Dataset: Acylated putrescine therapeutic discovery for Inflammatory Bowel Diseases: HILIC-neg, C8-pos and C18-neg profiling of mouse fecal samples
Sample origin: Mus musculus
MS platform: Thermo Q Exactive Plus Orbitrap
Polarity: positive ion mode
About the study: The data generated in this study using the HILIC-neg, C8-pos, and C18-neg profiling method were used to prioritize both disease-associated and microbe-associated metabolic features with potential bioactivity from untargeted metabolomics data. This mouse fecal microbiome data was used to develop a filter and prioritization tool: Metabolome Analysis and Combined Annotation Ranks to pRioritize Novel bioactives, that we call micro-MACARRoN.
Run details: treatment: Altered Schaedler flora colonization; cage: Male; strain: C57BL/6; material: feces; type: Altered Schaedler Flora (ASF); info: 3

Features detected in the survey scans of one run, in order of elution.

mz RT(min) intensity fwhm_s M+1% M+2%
730.635 9.18 2.6e5 3 62 -
607.389 9.19 3.1e5 4 - -
701.410 9.19 7.6e5 5 42 20
600.557 9.19 5.9e5 6 - -
898.520 9.19 2.6e5 5 78 -
697.506 9.19 2.5e5 4 - -
776.561 9.19 2.4e5 3 39 41
713.609 9.19 2.2e5 4 56 -
655.566 9.19 5.9e5 4 57 15
682.635 9.20 6.0e5 4 49 19
675.759 9.20 3.5e5 8 - -
554.552 9.20 2.5e5 6 - -
677.550 9.21 3.3e5 3 48 -
820.623 9.22 6.9e5 4 50 16
674.515 9.23 4.7e5 4 - -
949.540 9.23 3.3e5 3 155 -
728.560 9.24 6.0e5 5 - -
693.564 9.24 1.0e6 6 47 -
802.678 9.24 8.9e5 4 56 15
629.512 9.25 4.5e5 4 44 -
624.557 9.25 3.3e5 4 - -
770.607 9.25 2.6e5 4 59 -
729.563 9.25 2.9e5 5 34 -
690.269 9.25 2.5e5 10 55 -
810.600 9.26 3.9e5 3 66 -
746.570 9.26 7.1e5 4 48 14
752.560 9.26 5.9e5 4 51 -
366.140 9.26 3.2e5 6 17 -
688.609 9.26 2.9e5 6 - -
706.422 9.27 6.4e5 4 76 -
790.624 9.27 4.6e5 4 - -
762.610 9.27 2.5e5 4 33 -
761.607 9.28 3.8e5 4 - -
668.656 9.28 2.8e5 4 50 -
662.572 9.28 2.7e5 6 - -
667.528 9.29 4.6e5 5 39 -
678.601 9.30 1.0e6 4 52 -
850.675 9.31 3.8e5 3 48 14
656.619 9.32 1.2e6 4 47 10
633.486 9.32 1.2e6 4 42 13
577.519 9.32 1.1e6 5 - -
627.576 9.32 9.7e5 4 24 -
339.289 9.32 7.0e5 3 22 -
817.614 9.32 4.4e5 3 56 20
706.578 9.32 2.4e5 5 49 -
1006.741 9.33 3.5e5 3 68 25
595.530 9.33 3.7e5 3 34 -
856.676 9.34 5.6e5 4 - -
822.643 9.34 5.2e5 5 59 -
800.661 9.34 3.4e5 4 50 -
670.635 9.35 4.1e5 4 56 -
634.541 9.35 3.0e5 3 - -
490.426 9.35 2.3e5 3 - -
814.633 9.35 3.6e5 6 60 16
580.546 9.35 1.2e6 3 43 11
598.463 9.35 6.6e5 4 47 15
428.425 9.35 6.2e5 4 33 -
411.399 9.35 3.9e5 4 39 -
581.436 9.35 2.7e5 3 49 -
603.418 9.36 4.1e5 5 53 14
545.509 9.36 3.5e5 3 46 -
594.561 9.36 2.6e5 3 41 -
598.560 9.36 8.0e5 4 47 23
353.266 9.36 5.1e5 108 - -
682.635 9.37 1.0e6 4 49 13
704.617 9.37 9.7e5 4 45 -
552.514 9.37 2.7e5 3 - -
700.646 9.37 2.4e5 4 - -
381.298 9.37 3.9e5 76 - -
683.598 9.37 3.0e5 5 - -
599.502 9.38 3.7e5 4 37 -
369.352 9.38 2.5e5 2 - -
880.686 9.39 3.6e5 3 66 24
492.478 9.39 7.7e5 4 36 8
858.704 9.39 2.4e5 4 66 -
551.540 9.39 7.3e5 4 44 8
601.517 9.39 5.0e5 4 47 -
497.433 9.40 3.2e5 4 36 -
573.523 9.40 2.8e5 4 44 -
605.512 9.40 2.5e5 5 - -
533.530 9.40 2.5e5 4 43 -
866.670 9.41 6.6e5 3 53 -
844.688 9.41 4.8e5 4 54 -
579.534 9.41 4.0e5 5 - -
578.530 9.42 5.2e5 4 - -
618.580 9.42 2.5e5 7 37 -
765.585 9.43 3.7e5 3 45 23
339.289 9.45 8.3e5 4 26 -
603.534 9.45 7.4e5 5 45 -
545.509 9.45 6.9e5 3 44 11
657.582 9.45 2.8e5 4 51 -
838.674 9.45 1.1e6 4 50 15
585.501 9.45 8.1e5 5 42 14
816.693 9.45 8.1e5 4 58 15
621.545 9.46 2.5e5 5 51 -
660.505 9.46 7.1e5 5 35 10
594.582 9.46 4.0e5 4 52 -
641.583 9.46 2.6e5 4 - -
667.527 9.46 2.5e5 6 - -
824.658 9.47 2.4e5 3 49 19
596.598 9.48 3.1e5 8 - -
640.624 9.48 1.2e6 4 47 11
369.352 9.48 3.7e5 1 - -
490.425 9.48 2.8e5 1 - -
634.541 9.48 2.5e5 2 - -
662.606 9.48 1.0e6 4 44 10
642.586 9.48 8.4e5 5 46 -
480.478 9.49 7.6e5 4 38 -
463.451 9.49 7.0e5 3 36 -
485.433 9.49 6.0e5 4 36 -
683.598 9.49 2.9e5 5 49 17
670.635 9.51 9.2e5 4 48 11
593.598 9.51 5.5e5 5 36 -
279.232 9.51 3.7e5 8 - -
692.616 9.52 9.3e5 3 42 11
684.650 9.53 7.2e5 4 48 -
730.575 9.53 6.5e5 4 48 17
688.622 9.53 5.5e5 3 45 10
666.640 9.53 5.2e5 3 54 15
628.552 9.53 3.0e5 5 52 -
791.601 9.54 3.6e5 3 48 21
884.659 9.54 2.6e5 4 62 26
930.656 9.54 2.5e5 4 62 -
678.604 9.55 2.5e5 3 48 -
857.605 9.55 2.2e5 3 71 30
894.701 9.56 3.1e5 4 - -
710.473 9.56 1.1e6 4 52 13
369.352 9.56 3.1e5 2 - -
872.721 9.56 2.3e5 4 68 -
685.516 9.56 2.2e5 3 40 -
717.387 9.56 3.3e5 3 41 21
701.413 9.57 9.1e5 4 50 11
682.635 9.58 7.6e5 4 46 -
704.617 9.58 7.5e5 4 49 16
650.645 9.58 2.3e5 4 - -
628.588 9.60 8.0e5 6 - -
612.575 9.60 3.6e5 4 42 -
808.664 9.60 2.5e5 3 48 -
635.502 9.61 6.4e5 5 45 13
629.591 9.61 3.7e5 5 22 -
787.669 9.62 3.4e5 4 51 19
369.352 9.63 4.1e5 1 - -
341.305 9.63 4.0e5 7 26 -
601.517 9.64 1.1e6 3 41 -
596.562 9.64 3.0e5 4 37 -
580.603 9.64 3.0e5 4 43 -
830.709 9.65 8.7e5 4 56 16
626.591 9.66 4.0e5 4 50 -
852.690 9.66 1.3e6 4 55 -
603.533 9.67 4.2e5 4 47 -
813.686 9.67 3.5e5 4 50 -
676.622 9.68 7.8e5 4 47 9
654.640 9.68 8.3e5 4 50 11
449.154 9.68 4.6e5 126 - -
882.701 9.70 8.2e5 5 51 -
708.638 9.71 2.7e5 3 - -
620.598 9.71 2.4e5 4 43 -
860.719 9.72 6.2e5 5 53 21
600.572 9.72 3.3e5 3 53 -
369.352 9.72 2.4e5 2 - -
612.575 9.72 4.4e5 5 43 -
567.456 9.72 3.4e5 4 48 -
536.438 9.73 2.8e5 4 46 -
622.613 9.73 2.3e5 5 - -
813.568 9.73 5.9e5 5 63 19
654.604 9.73 2.6e5 4 44 -
644.595 9.73 2.4e5 5 46 -
661.517 9.74 2.6e5 4 43 -
850.674 9.75 3.3e5 4 - -
666.640 9.75 2.5e5 6 61 -
688.621 9.75 2.6e5 5 50 -
686.606 9.77 3.1e5 4 49 -
664.624 9.78 2.3e5 4 62 -
648.573 9.78 6.0e5 4 50 13
545.541 9.79 5.9e5 4 40 11
627.533 9.79 3.2e5 4 44 -
670.613 9.79 2.2e5 4 55 -
751.564 9.80 2.8e5 3 66 -
579.571 9.80 2.3e5 4 44 -
596.598 9.80 4.6e5 4 46 -
859.643 9.80 2.6e5 4 55 -
951.600 9.81 7.7e5 4 10 -
573.522 9.82 1.3e6 3 39 8
629.548 9.82 8.0e5 4 40 9
551.540 9.82 7.5e5 4 38 10
951.934 9.82 5.0e5 4 - -
607.566 9.82 2.3e5 4 46 -
753.582 9.82 1.3e6 3 58 17
775.564 9.82 4.2e5 3 62 16
568.567 9.82 3.1e5 4 37 -
376.297 9.82 2.2e5 60 - -
950.931 9.83 4.5e5 5 183 -
952.268 9.83 2.2e5 4 - -
646.611 9.83 3.3e5 5 39 -
784.624 9.83 3.0e5 4 58 -
624.629 9.84 3.4e5 6 49 -
575.480 9.85 1.2e6 4 40 10
584.541 9.86 4.0e5 3 54 -
714.640 9.86 3.7e5 3 51 -
719.595 9.86 3.4e5 4 46 19
561.522 9.86 2.9e5 5 - -
671.559 9.87 1.1e6 6 43 12
369.352 9.87 2.4e5 1 - -
622.613 9.88 1.2e6 4 45 -
666.603 9.88 7.3e5 6 46 10
716.653 9.88 2.4e5 7 43 -
644.595 9.88 5.1e5 4 46 -
896.717 9.89 8.7e5 4 - -
874.735 9.90 7.9e5 5 52 18
847.643 9.90 3.4e5 4 60 -
897.720 9.91 5.1e5 5 - -
599.538 9.91 2.9e5 4 45 -
698.666 9.92 4.1e5 4 49 14
465.467 9.92 9.3e5 4 35 7
720.648 9.92 4.3e5 4 47 12
487.449 9.92 3.7e5 4 33 -
688.621 9.94 7.3e5 4 47 -
835.644 9.94 4.5e5 4 56 25
666.640 9.94 6.3e5 4 45 -
702.637 9.94 5.0e5 4 45 -
656.583 9.94 3.9e5 5 52 12
685.413 9.96 7.7e5 4 47 15
680.655 9.96 3.5e5 4 49 -
636.629 9.96 2.5e5 5 53 -
658.610 9.96 2.3e5 5 50 -
669.441 9.96 6.9e5 3 41 11
605.548 9.96 6.2e5 4 - -
583.566 9.97 3.4e5 3 44 -
674.642 9.97 2.8e5 4 43 -
606.552 9.97 2.6e5 4 - -
652.660 9.98 5.1e5 3 47 10
607.566 9.99 7.9e5 5 45 -
565.555 9.99 4.1e5 5 39 -
587.538 10.00 5.7e5 4 41 -
880.721 10.01 2.4e5 4 58 20
663.532 10.01 3.2e5 5 43 -
540.469 10.01 4.4e5 4 56 23
571.488 10.01 2.7e5 5 49 -
656.619 10.02 2.8e5 5 52 -
823.642 10.04 8.9e5 4 - -
815.701 10.04 2.3e5 4 - -
828.651 10.04 2.4e5 7 77 15
824.645 10.05 5.7e5 3 27 -
626.609 10.05 1.1e6 4 41 10
591.571 10.05 9.8e5 4 44 10
640.625 10.05 7.8e5 4 44 -
818.687 10.05 5.1e5 4 58 18
367.321 10.05 4.9e5 4 19 -
608.634 10.05 2.2e5 4 56 -
647.536 10.06 3.2e5 4 58 -
638.644 10.06 3.0e5 5 47 -
861.658 10.07 1.1e6 4 56 19
744.594 10.07 3.1e5 3 57 14
856.703 10.07 6.0e5 4 62 20
575.538 10.08 7.5e5 5 44 8
553.556 10.08 6.0e5 4 40 8
749.547 10.08 3.0e5 3 - -
835.644 10.08 2.6e5 4 56 26
636.629 10.09 6.9e5 4 47 -
683.674 10.09 2.8e5 5 28 -
658.611 10.09 2.5e5 4 48 -
536.438 10.10 7.0e5 3 52 -
682.671 10.10 5.7e5 4 - -
704.653 10.10 4.5e5 5 52 15
648.629 10.11 4.5e5 4 48 -
584.562 10.12 3.1e5 4 39 -
589.516 10.12 2.4e5 3 36 -
712.682 10.12 3.8e5 6 - -
734.664 10.12 3.5e5 5 51 -
628.603 10.13 2.3e5 4 45 -
620.577 10.14 6.1e5 4 48 12
694.671 10.14 2.6e5 5 47 -
716.653 10.14 2.4e5 5 49 -
651.649 10.14 2.4e5 6 - -
522.525 10.14 9.5e5 4 37 7
672.627 10.14 5.7e5 6 44 -
527.480 10.14 4.6e5 4 33 -
635.598 10.14 2.4e5 7 36 -
668.619 10.14 2.3e5 4 55 -
673.575 10.15 3.0e5 4 56 -
572.541 10.15 4.6e5 4 45 -
577.497 10.16 4.4e5 3 43 -
538.454 10.17 3.3e5 4 - -
569.472 10.17 2.9e5 10 48 -
601.554 10.19 6.9e5 6 41 -
654.622 10.19 4.8e5 4 46 14
579.571 10.19 3.8e5 6 - -
397.383 10.21 5.3e5 4 34 -
891.705 10.21 2.5e5 5 73 -
886.750 10.21 2.3e5 4 52 21
536.438 10.22 1.1e6 4 52 -
535.430 10.22 2.8e5 4 - -
279.232 10.22 2.4e5 9 - -
657.580 10.22 4.3e5 9 53 -
590.557 10.24 2.6e5 5 23 -
548.540 10.26 3.3e5 4 - -
589.553 10.26 6.6e5 5 - -
567.571 10.26 5.1e5 5 - -
675.646 10.26 2.5e5 6 - -
515.530 10.27 4.8e5 4 38 -
684.614 10.27 2.4e5 11 - -
524.541 10.28 2.8e5 5 - -
699.591 10.29 5.1e5 4 44 11
674.642 10.29 4.9e5 7 - -
565.475 10.29 2.3e5 8 48 -
543.493 10.29 8.4e5 7 44 9
696.687 10.29 8.2e5 5 49 12
581.449 10.29 2.3e5 7 50 -
718.668 10.30 5.8e5 5 47 12
694.635 10.30 3.9e5 3 49 13
758.609 10.32 4.3e5 4 60 12
669.537 10.32 5.6e5 3 44 16
613.571 10.32 4.0e5 3 62 -
749.548 10.33 1.0e6 4 54 16
662.623 10.33 9.7e5 4 53 15
912.766 10.33 6.4e5 6 - -
727.567 10.33 4.8e5 3 58 18
839.673 10.33 2.9e5 3 56 18
760.646 10.33 2.7e5 4 52 -
917.721 10.33 8.0e5 6 61 19
863.675 10.33 5.0e5 4 56 17
858.719 10.33 3.0e5 3 54 -
913.769 10.35 3.6e5 6 - -
664.660 10.37 1.0e6 4 48 -
593.587 10.37 7.3e5 5 42 10
646.650 10.37 2.5e5 4 51 -
686.643 10.37 1.0e6 4 47 -
744.630 10.38 3.8e5 3 57 15
642.640 10.38 3.3e5 4 49 -
910.751 10.39 4.6e5 6 - -
615.569 10.41 4.0e5 6 36 -
915.707 10.41 3.3e5 6 66 -
911.755 10.41 2.8e5 6 - -
668.656 10.44 1.2e6 5 - -
675.568 10.44 4.9e5 4 51 17
367.321 10.45 5.9e5 4 - -
669.659 10.46 5.3e5 4 - -
619.603 10.46 1.3e6 4 49 10
688.658 10.46 4.0e5 5 50 -
804.781 10.46 2.3e5 5 - -
583.465 10.47 1.2e6 4 41 10
576.551 10.47 8.6e5 3 42 11
666.676 10.47 8.6e5 4 45 13
463.430 10.47 2.3e5 4 36 -
835.600 10.48 6.4e5 3 58 21
567.490 10.48 6.1e5 5 42 -
581.587 10.48 4.3e5 6 43 13
603.569 10.48 4.0e5 7 50 -
690.582 10.48 3.9e5 4 51 17
817.611 10.48 3.1e5 3 67 -
828.687 10.48 8.5e5 4 69 -
686.643 10.49 2.8e5 4 50 -
812.656 10.49 2.3e5 4 66 -
664.660 10.50 9.2e5 4 47 -
662.625 10.51 3.0e5 3 - -
956.730 10.52 1.1e6 5 - -
972.695 10.52 5.4e5 6 57 -
663.629 10.52 3.9e5 5 - -
612.594 10.52 2.3e5 5 - -
678.676 10.53 9.4e5 4 - -
700.659 10.53 7.4e5 6 - -
957.733 10.53 5.8e5 5 40 10
802.727 10.53 5.5e5 7 48 15
685.611 10.53 5.4e5 5 - -
886.751 10.53 4.8e5 5 53 -
937.757 10.53 3.7e5 5 - -
978.712 10.53 3.3e5 5 63 18
891.706 10.53 2.8e5 5 56 -
679.680 10.54 4.6e5 4 - -
701.662 10.54 3.9e5 6 - -
529.546 10.54 2.7e5 4 35 -
686.614 10.54 2.7e5 5 - -
680.656 10.54 2.3e5 5 - -
550.556 10.57 3.4e5 4 37 -
914.782 10.57 3.4e5 8 64 23
607.603 10.57 2.8e5 7 - -
629.585 10.59 3.9e5 6 - -
865.691 10.59 2.3e5 5 - -
864.767 10.60 5.8e5 4 62 19
919.737 10.60 4.3e5 8 - -
643.543 10.60 3.1e5 3 50 17
705.616 10.60 2.7e5 4 46 -
576.572 10.60 1.0e6 4 - -
869.723 10.60 7.2e5 4 58 19
638.588 10.60 5.1e5 3 53 9
712.645 10.60 2.9e5 8 - -
590.588 10.60 2.9e5 4 53 -
581.527 10.62 7.8e5 4 43 9
577.575 10.62 4.7e5 3 23 -
409.383 10.62 2.6e5 6 34 -
369.352 10.62 2.6e5 1 - -
702.674 10.63 7.9e5 4 47 13
680.692 10.64 1.3e6 4 48 10
759.606 10.64 1.1e6 3 51 16
775.580 10.64 3.0e5 3 59 20
754.650 10.64 1.3e6 4 60 18
841.611 10.64 6.7e5 4 63 21
836.656 10.64 5.8e5 4 64 23
831.665 10.65 3.0e5 3 48 -
832.241 10.67 1.4e6 4 73 62
